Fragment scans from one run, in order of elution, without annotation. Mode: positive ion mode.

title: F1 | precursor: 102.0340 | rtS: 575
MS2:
70.0130 16, 74.9757 7, 79.0182 100, 85.0286 4, 88.0233 42, 92.9861 2
//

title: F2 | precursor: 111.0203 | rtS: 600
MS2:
87.0042 7, 88.0044 100, 89.0020 3, 97.0097 63, 106.0149 2
//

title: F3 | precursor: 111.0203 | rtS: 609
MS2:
87.0042 7, 88.0044 100, 89.0019 3, 97.0096 60, 106.0149 4
//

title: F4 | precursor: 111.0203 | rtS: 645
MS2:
87.0042 6, 88.0044 100, 89.0020 3, 97.0097 59, 106.0150 2
//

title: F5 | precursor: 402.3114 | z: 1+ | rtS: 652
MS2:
81.0450 83, 122.0714 56, 140.0820 14, 402.3122 100
//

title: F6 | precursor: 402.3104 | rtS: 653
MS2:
81.0450 85, 122.0714 55, 140.0820 16, 402.3123 100
//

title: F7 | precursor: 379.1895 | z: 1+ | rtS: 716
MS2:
81.0703 2, 82.0735 1, 83.0606 2, 83.0859 2, 93.0699 1, 95.0859 1, 107.0859 1, 109.1014 1
119.0857 1, 121.1013 1, 123.0805 2, 123.1167 1, 131.0858 1, 157.1016 1, 165.0908 1, 195.1001 1
253.1925 1, 291.1574 1, 319.1538 1, 319.2243 1, 333.2042 1, 379.1891 100
//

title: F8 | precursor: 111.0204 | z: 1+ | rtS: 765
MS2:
83.0494 2, 87.0042 7, 88.0044 100, 89.0020 3, 93.0700 3, 97.0097 62, 106.0150 3
//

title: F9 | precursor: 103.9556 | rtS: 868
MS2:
86.0603 15, 86.0967 46, 87.0443 100
//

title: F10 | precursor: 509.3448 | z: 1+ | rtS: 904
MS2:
81.0704 6, 123.0421 4, 186.2215 4, 194.2249 4, 197.1322 5, 203.2024 3, 211.1487 4, 243.0115 3
249.1643 12, 250.1718 13, 268.1829 18, 311.3219 4, 355.0778 3, 361.2897 7, 375.3061 100, 394.3234 31
//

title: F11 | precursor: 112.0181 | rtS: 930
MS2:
88.0045 10, 89.0022 100, 97.0098 6, 98.0075 61, 98.0173 9, 107.0127 4
//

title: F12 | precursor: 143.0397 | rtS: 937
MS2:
70.0137 9, 78.9973 6, 79.0182 54, 84.9600 8, 88.0234 35, 97.0079 44, 97.0285 4, 101.0713 4
102.0131 5, 102.9705 3, 116.9722 4, 118.9676 6, 119.9676 2, 120.0239 100, 120.9809 3, 125.0238 3
137.9714 3, 138.0343 5
//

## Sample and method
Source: Penicillium
Mass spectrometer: Q Exactive
Material: fungal Mycelia
Time: 24 h
Extract: methanol-water (1:1)
Method: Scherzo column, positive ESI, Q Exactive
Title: Tomato Endophyte Positive Mode
MassIVE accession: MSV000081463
